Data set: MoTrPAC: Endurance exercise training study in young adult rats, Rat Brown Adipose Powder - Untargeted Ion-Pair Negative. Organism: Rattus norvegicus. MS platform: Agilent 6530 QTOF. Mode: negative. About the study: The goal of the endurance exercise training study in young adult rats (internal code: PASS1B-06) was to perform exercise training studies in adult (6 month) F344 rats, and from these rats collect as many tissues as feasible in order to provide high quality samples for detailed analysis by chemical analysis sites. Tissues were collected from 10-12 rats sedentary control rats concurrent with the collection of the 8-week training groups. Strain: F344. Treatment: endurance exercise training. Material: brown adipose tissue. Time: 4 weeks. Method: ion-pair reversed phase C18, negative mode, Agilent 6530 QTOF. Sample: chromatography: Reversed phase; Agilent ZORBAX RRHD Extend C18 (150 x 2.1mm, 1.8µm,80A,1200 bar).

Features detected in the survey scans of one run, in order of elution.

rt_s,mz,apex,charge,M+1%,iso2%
388,441.029,3.5e3,-,-,-
388,320.997,3.1e3,-,-,-
388,448.977,3.0e3,-,-,-
388,336.963,2.8e3,-,-,-
388,539.008,2.0e3,-,-,-
388,471.041,2.0e3,-,-,-
388,208.983,2.0e3,-,-,-
388,483.048,1.8e3,-,-,-
389,329.017,6.2e3,-,-,-
389,204.965,4.2e3,-,-,-
389,171.027,4.1e3,-,-,-
389,371.004,3.3e3,-,-,-
389,236.971,3.3e3,-,-,-
389,453.007,3.0e3,-,-,-
389,368.971,2.9e3,-,-,-
389,450.975,2.1e3,-,-,-
389,335.033,2.0e3,-,-,-
389,342.981,2.0e3,-,-,-
389,206.960,1.9e3,-,-,-
389,493.022,1.8e3,-,-,-
389,354.936,1.8e3,-,-,-
390,411.020,4.0e3,1,21,-
390,306.952,3.8e3,-,-,-
390,418.966,2.9e3,-,-,-
390,111.021,2.3e3,-,-,-
391,341.024,4.9e3,-,-,-
391,287.052,2.9e3,-,-,-
391,528.993,2.0e3,-,-,-
391,470.958,2.0e3,-,-,-
391,511.020,1.8e3,-,-,-
391,264.903,1.8e3,-,-,-
392,229.012,7.5e3,-,-,-
392,348.971,3.7e3,-,-,-
392,286.969,3.5e3,-,-,-
392,328.939,2.1e3,-,-,-
393,311.015,5.2e3,-,-,-
393,388.956,4.7e3,-,-,-
393,346.297,4.1e3,-,-,-
393,374.992,3.5e3,-,-,-
393,498.986,3.5e3,-,-,-
393,440.955,3.1e3,-,-,-
393,519.054,3.1e3,-,-,-
393,401.045,3.0e3,-,-,-
393,476.959,2.6e3,-,-,-
393,474.965,2.5e3,-,-,-
393,489.040,2.4e3,-,-,-
393,318.975,2.4e3,-,-,-
393,434.950,2.3e3,-,-,-
393,528.953,2.2e3,-,-,-
393,456.995,2.1e3,-,-,-
393,218.007,2.0e3,-,-,-
393,494.936,1.9e3,-,-,-
393,541.033,1.8e3,-,-,-
393,460.984,1.8e3,-,-,-
394,234.976,7.2e3,-,-,-
394,276.942,6.8e3,-,-,-
394,398.981,4.2e3,-,-,-
394,408.991,4.0e3,-,-,-
394,282.958,3.2e3,-,-,-
394,236.948,2.7e3,-,-,-
394,400.975,2.6e3,-,-,-
394,416.978,2.6e3,-,-,-
394,392.966,2.6e3,-,-,-
394,520.997,2.3e3,-,-,-
394,115.921,2.1e3,-,-,-
395,141.017,8.2e3,-,-,-
395,555.084,4.5e3,-,-,-
395,385.000,3.7e3,-,-,-
395,549.063,3.5e3,-,-,-
395,200.956,3.1e3,-,-,-
395,577.064,2.8e3,-,-,-
395,378.979,2.8e3,-,-,-
395,482.975,2.6e3,-,-,-
395,334.979,2.3e3,-,-,-
395,495.063,2.3e3,-,-,-
395,445.013,2.2e3,-,-,-
395,377.054,2.0e3,-,-,-
395,436.945,1.9e3,-,-,-
396,358.946,6.1e3,-,-,-
396,423.002,4.8e3,-,-,-
396,364.967,3.6e3,-,-,-
396,117.929,3.3e3,-,-,-
396,287.025,2.7e3,-,-,-
396,319.043,2.1e3,-,-,-
397,525.076,5.5e3,-,-,-
397,283.069,4.5e3,-,-,-
397,379.044,3.8e3,-,-,-
397,491.113,3.7e3,-,-,-
397,515.104,3.6e3,-,-,-
397,92.929,3.4e3,-,-,-
397,461.047,3.3e3,-,-,-
397,531.089,3.1e3,-,-,-
397,315.098,2.8e3,-,-,-
397,225.065,2.4e3,-,-,-
397,547.053,2.2e3,-,-,-
397,382.993,2.1e3,-,-,-
397,100.934,2.0e3,-,-,-
397,407.173,2.0e3,-,-,-
397,487.102,2.0e3,-,-,-
398,285.086,9.2e3,1,19,36
398,443.076,8.4e3,1,19,44
398,323.041,5.4e3,-,-,-
398,381.037,4.7e3,-,-,-
398,429.155,4.5e3,-,-,-
398,261.040,4.2e3,-,-,-
398,431.150,3.2e3,-,-,-
398,146.984,3.2e3,-,-,-
398,399.027,3.2e3,-,-,-
398,367.089,3.2e3,-,-,-
398,449.093,3.0e3,-,-,-
398,505.140,2.7e3,-,-,-
398,263.038,2.5e3,-,-,-
398,301.055,2.4e3,-,-,-
398,325.036,2.2e3,-,-,-
398,191.021,2.1e3,-,-,-
398,587.003,2.1e3,-,-,-
398,507.136,2.1e3,-,-,-
398,587.145,2.0e3,-,-,-
398,321.016,2.0e3,-,-,-
398,348.980,1.9e3,-,-,-
399,59.015,7.2e3,-,-,-
399,381.010,7.1e3,-,-,-
399,505.001,4.3e3,-,-,-
399,347.028,3.8e3,-,-,-
399,99.926,3.6e3,-,-,-
399,369.015,3.5e3,-,-,-
399,305.023,3.2e3,-,-,-
399,480.986,3.2e3,-,-,-
399,307.068,2.7e3,-,-,-
399,383.051,2.7e3,-,-,-
399,171.077,2.5e3,-,-,-
399,481.028,2.3e3,-,-,-
399,483.028,2.2e3,-,-,-
399,94.926,2.2e3,-,-,-
399,457.000,2.1e3,-,-,-
399,369.083,2.0e3,-,-,-
399,131.945,1.9e3,-,-,-
400,299.006,8.9e3,1,12,-
400,249.056,8.6e3,-,-,-
400,422.998,7.0e3,1,22,-
400,340.996,4.9e3,-,-,-
400,132.924,3.6e3,-,-,-
400,438.992,2.8e3,-,-,-
401,514.982,3.6e3,-,-,-
401,103.041,2.6e3,-,-,-
402,421.069,9.1e3,-,-,-
402,290.966,6.4e3,-,-,-
402,274.992,6.3e3,-,-,-
402,432.982,5.7e3,-,-,-
402,388.939,4.0e3,-,-,-
402,335.013,3.5e3,-,-,-
402,678.958,3.4e3,-,-,-
402,397.078,3.1e3,-,-,-
402,566.958,2.6e3,-,-,-
402,390.933,2.4e3,-,-,-
402,294.936,2.3e3,-,-,-
402,283.019,2.2e3,-,-,-
402,490.970,2.2e3,-,-,-
403,253.010,9.4e3,-,-,-
403,268.978,7.7e3,-,-,-
403,656.973,6.0e3,-,-,-
403,1038.949,4.9e3,-,-,-
403,844.955,3.9e3,-,-,-
403,850.971,3.9e3,-,-,-
403,437.056,3.7e3,-,-,-
403,408.966,3.6e3,-,-,-
403,1134.969,3.0e3,-,-,-
403,866.935,2.9e3,-,-,-
403,560.950,2.6e3,-,-,-
403,253.048,2.2e3,-,-,-
403,1044.966,2.1e3,-,-,-
403,496.918,2.0e3,-,-,-
404,828.988,8.6e3,1,20,11
404,286.948,8.4e3,-,-,-
404,431.036,8.1e3,1,16,-
404,574.965,7.0e3,-,-,-
404,1022.984,5.2e3,1,28,-
404,1001.002,3.0e3,-,-,-
404,469.902,2.9e3,-,-,-
404,797.044,2.0e3,-,-,-
405,1112.986,9.8e3,1,32,23
405,634.992,9.6e3,-,-,-
405,914.981,7.9e3,-,-,-
405,1016.968,6.8e3,1,30,-
405,470.901,5.2e3,-,-,-
405,1130.958,4.7e3,1,33,55
405,1188.982,4.4e3,1,34,-
405,1194.995,4.3e3,1,35,34
405,420.923,3.9e3,-,-,-
405,916.979,3.8e3,1,30,-
405,468.900,3.6e3,-,-,-
405,1083.986,3.3e3,-,-,-
405,764.950,3.2e3,-,-,-
405,840.944,3.1e3,-,-,-
405,458.962,2.9e3,-,-,-
405,1034.943,2.7e3,-,-,-
405,472.903,2.4e3,-,-,-
405,642.915,2.3e3,-,-,-
405,1106.976,2.3e3,-,-,-
405,636.933,2.1e3,-,-,-
